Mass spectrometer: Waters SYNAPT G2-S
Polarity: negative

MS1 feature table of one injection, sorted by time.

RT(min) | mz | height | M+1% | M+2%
1.98 | 244.9297 | 4.3e2 | - | -
1.99 | 182.9003 | 5.2e2 | - | -
1.99 | 326.9062 | 3.6e2 | - | -
1.99 | 400.8007 | 2.6e2 | - | -
1.99 | 372.8680 | 2.2e2 | - | -
1.99 | 158.8937 | 1.6e2 | - | -
2.00 | 339.8687 | 4.3e2 | - | -
2.00 | 386.8575 | 3.3e2 | - | -
2.00 | 156.8945 | 2.8e2 | - | -
2.00 | 528.8237 | 2.1e2 | - | -
2.01 | 298.9169 | 5.8e2 | - | -
2.01 | 160.8926 | 3.6e2 | - | -
2.01 | 254.9177 | 3.1e2 | - | -
2.01 | 308.9146 | 2.8e2 | - | -
2.01 | 336.8570 | 2.3e2 | - | -
2.01 | 330.8784 | 1.9e2 | - | -
2.01 | 476.8082 | 1.8e2 | - | -
2.02 | 210.9509 | 2.8e2 | - | -
2.02 | 406.8122 | 2.0e2 | - | -
2.02 | 310.8698 | 1.9e2 | - | -
2.03 | 356.9062 | 3.6e2 | - | -
2.03 | 294.8291 | 3.4e2 | - | -
2.03 | 99.9254 | 1.9e2 | - | -
2.03 | 482.8014 | 1.7e2 | - | -
2.04 | 472.8216 | 4.1e2 | - | -
2.04 | 326.8468 | 3.5e2 | - | -
2.04 | 158.9785 | 2.5e2 | - | -
2.04 | 524.7620 | 2.3e2 | - | -
2.04 | 187.9427 | 2.1e2 | - | -
2.04 | 398.8319 | 1.6e2 | - | -
2.04 | 608.7008 | 1.5e2 | - | -
2.04 | 478.8398 | 4.8e2 | - | -
2.04 | 358.8715 | 2.4e2 | - | -
2.04 | 396.8151 | 2.0e2 | - | -
2.05 | 262.8574 | 6.1e2 | - | -
2.05 | 352.8557 | 3.8e2 | - | -
2.05 | 235.9252 | 2.3e2 | - | -
2.05 | 178.9578 | 2.3e2 | - | -
2.05 | 524.7975 | 1.3e2 | - | -
2.06 | 324.8887 | 5.1e2 | - | -
2.06 | 152.9037 | 4.0e2 | - | -
2.06 | 394.8915 | 3.6e2 | - | -
2.06 | 510.7773 | 3.3e2 | - | -
2.06 | 424.9251 | 2.8e2 | - | -
2.06 | 262.8654 | 2.8e2 | - | -
2.06 | 316.8539 | 2.6e2 | - | -
2.06 | 460.8400 | 2.6e2 | - | -
2.06 | 248.9100 | 1.8e2 | - | -
2.07 | 322.8716 | 4.4e2 | - | -
2.07 | 400.8118 | 2.9e2 | - | -
2.07 | 244.8883 | 2.6e2 | - | -
2.08 | 196.8852 | 3.8e2 | - | -
2.08 | 402.8283 | 3.5e2 | - | -
2.08 | 184.8762 | 2.8e2 | - | -
2.09 | 398.7993 | 5.2e2 | - | -
2.10 | 202.9410 | 4.7e2 | - | -
2.10 | 374.8353 | 3.5e2 | - | -
2.10 | 322.8905 | 2.8e2 | - | -
2.11 | 304.9139 | 6.6e2 | - | -
2.11 | 450.8395 | 2.8e2 | - | -
2.11 | 246.8907 | 1.6e2 | - | -
2.12 | 470.8164 | 4.0e2 | - | -
2.12 | 227.9009 | 4.0e2 | - | -
2.12 | 254.9179 | 2.8e2 | - | -
2.12 | 454.8474 | 1.7e2 | - | -
2.12 | 296.8788 | 1.2e2 | - | -
2.13 | 384.8422 | 5.2e2 | - | -
2.13 | 240.9279 | 4.7e2 | - | -
2.13 | 376.8172 | 3.5e2 | - | -
2.13 | 246.9450 | 3.2e2 | - | -
2.14 | 240.8731 | 5.2e2 | - | -
2.14 | 647.2059 | 5.2e2 | - | -
2.14 | 118.9413 | 2.8e2 | - | -
2.14 | 286.8594 | 1.7e2 | - | -
2.14 | 158.8932 | 1.7e2 | - | -
2.15 | 166.9102 | 5.4e2 | - | -
2.15 | 244.9300 | 4.8e2 | - | -
2.15 | 424.9200 | 3.2e2 | - | -
2.15 | 164.9277 | 3.0e2 | - | -
2.15 | 332.8262 | 2.8e2 | - | -
2.15 | 234.8701 | 2.6e2 | - | -
2.15 | 274.8804 | 2.6e2 | - | -
2.15 | 310.8700 | 1.9e2 | - | -
2.15 | 460.8544 | 1.8e2 | - | -
2.15 | 392.8783 | 1.7e2 | - | -
2.15 | 536.7886 | 1.7e2 | - | -
2.16 | 408.8227 | 4.5e2 | - | -
2.16 | 494.8032 | 2.8e2 | - | -
2.16 | 390.8586 | 2.5e2 | - | -
2.16 | 184.9499 | 2.2e2 | - | -
2.16 | 282.8787 | 2.1e2 | - | -
2.16 | 180.9736 | 2.0e2 | - | -
2.16 | 238.9129 | 5.8e2 | - | -
2.16 | 190.9340 | 3.0e2 | - | -
2.16 | 180.9205 | 2.6e2 | - | -
2.16 | 450.8464 | 1.9e2 | - | -
2.16 | 462.8812 | 1.9e2 | - | -
2.16 | 302.8972 | 1.8e2 | - | -
2.16 | 235.9251 | 1.6e2 | - | -
2.17 | 191.0219 | 4.0e2 | - | -
2.17 | 318.8781 | 3.0e2 | - | -
2.17 | 229.9164 | 2.7e2 | - | -
2.17 | 154.9473 | 2.4e2 | - | -
2.17 | 237.8710 | 2.3e2 | - | -
2.17 | 161.8937 | 2.2e2 | - | -
2.18 | 243.8806 | 4.0e2 | - | -
2.18 | 238.8969 | 2.8e2 | - | -
2.18 | 248.9597 | 2.6e2 | - | -
2.18 | 462.8668 | 2.5e2 | - | -
2.18 | 396.8168 | 2.3e2 | - | -
2.19 | 336.8609 | 3.6e2 | - | -
2.19 | 446.9019 | 3.4e2 | - | -
2.19 | 185.9269 | 2.8e2 | - | -
2.19 | 382.8389 | 2.5e2 | - | -
2.19 | 307.8576 | 2.4e2 | - | -
2.19 | 622.7450 | 1.4e2 | - | -
2.20 | 252.9021 | 3.5e2 | - | -
2.20 | 308.9164 | 3.1e2 | - | -
2.20 | 184.8754 | 3.0e2 | - | -
2.20 | 476.7747 | 2.6e2 | - | -
2.20 | 146.9661 | 1.9e2 | - | -
2.21 | 418.9028 | 5.5e2 | - | -
2.21 | 324.8839 | 2.4e2 | - | -
2.21 | 270.8614 | 1.3e2 | - | -
2.22 | 238.8713 | 3.2e2 | - | -
2.22 | 159.8944 | 2.7e2 | - | -
2.22 | 402.8376 | 2.5e2 | - | -
2.22 | 111.0086 | 1.9e2 | - | -
2.22 | 132.8679 | 5.7e2 | - | -
2.22 | 339.8692 | 3.6e2 | - | -
2.22 | 330.8417 | 2.8e2 | - | -
2.22 | 159.9339 | 2.6e2 | - | -
2.22 | 240.8882 | 1.8e2 | - | -
2.22 | 321.8893 | 1.4e2 | - | -
2.23 | 488.7998 | 2.2e2 | - | -
2.23 | 584.7978 | 1.6e2 | - | -
2.24 | 388.8444 | 5.1e2 | - | -
2.24 | 248.9102 | 4.9e2 | - | -
2.24 | 306.9359 | 4.3e2 | - | -
2.24 | 178.9578 | 2.9e2 | - | -
2.24 | 390.8722 | 2.3e2 | - | -
2.25 | 186.9294 | 5.8e2 | - | -
2.25 | 155.9153 | 4.1e2 | - | -
2.25 | 116.9827 | 2.6e2 | - | -
2.26 | 398.8040 | 5.2e2 | - | -
2.26 | 184.8775 | 3.3e2 | - | -
2.26 | 476.8125 | 2.5e2 | - | -
2.26 | 270.8307 | 2.0e2 | - | -
2.26 | 400.8080 | 3.8e2 | - | -
2.26 | 332.8680 | 2.5e2 | - | -
2.26 | 316.8879 | 2.1e2 | - | -
2.26 | 456.8571 | 1.7e2 | - | -
2.27 | 472.8298 | 2.0e2 | - | -
2.27 | 404.8168 | 1.9e2 | - | -
2.28 | 304.8352 | 3.1e2 | - | -
2.28 | 314.8612 | 3.0e2 | - | -
2.28 | 394.8948 | 2.5e2 | - | -
2.28 | 136.8632 | 2.3e2 | - | -
2.28 | 238.9111 | 5.0e2 | - | -
2.28 | 344.8802 | 4.3e2 | - | -
2.28 | 252.9020 | 2.9e2 | - | -
2.28 | 248.8980 | 2.0e2 | - | -
2.31 | 258.9168 | 3.8e2 | - | -
2.31 | 208.9369 | 3.7e2 | - | -
2.31 | 196.8947 | 2.8e2 | - | -
2.31 | 330.8659 | 1.8e2 | - | -
2.32 | 565.0531 | 5.0e2 | - | -
2.32 | 317.8802 | 2.5e2 | - | -
2.34 | 195.9126 | 4.0e2 | - | -
2.34 | 152.9175 | 3.4e2 | - | -
2.34 | 339.8700 | 2.4e2 | - | -
2.34 | 356.8314 | 2.3e2 | - | -
2.34 | 227.8998 | 2.1e2 | - | -
2.35 | 440.8835 | 3.9e2 | - | -
2.35 | 162.8933 | 3.8e2 | - | -
2.35 | 248.9590 | 3.6e2 | - | -
2.35 | 234.8733 | 3.1e2 | - | -
2.35 | 424.9168 | 2.5e2 | - | -
2.35 | 151.9237 | 2.4e2 | - | -
2.35 | 392.8713 | 2.3e2 | - | -
2.35 | 245.8592 | 2.8e2 | - | -
2.35 | 324.8830 | 2.3e2 | - | -
2.35 | 424.9227 | 1.9e2 | - | -
2.35 | 148.9197 | 1.6e2 | - | -
2.36 | 248.9002 | 5.3e2 | - | -
2.36 | 171.9104 | 4.1e2 | - | -
2.36 | 334.8455 | 3.1e2 | - | -
2.36 | 587.0322 | 2.8e2 | - | -
2.36 | 238.8684 | 2.3e2 | - | -
2.36 | 402.8429 | 1.6e2 | - | -
2.36 | 412.7998 | 1.5e2 | - | -
2.37 | 316.8554 | 4.2e2 | - | -
2.37 | 318.8695 | 3.5e2 | - | -
2.37 | 454.8444 | 3.4e2 | - | -
2.37 | 164.9273 | 2.5e2 | - | -
2.37 | 88.9329 | 2.1e2 | - | -
2.38 | 360.8433 | 5.0e2 | - | -
2.38 | 180.9737 | 4.2e2 | - | -
2.38 | 240.8716 | 4.1e2 | - | -
2.38 | 408.8198 | 3.3e2 | - | -
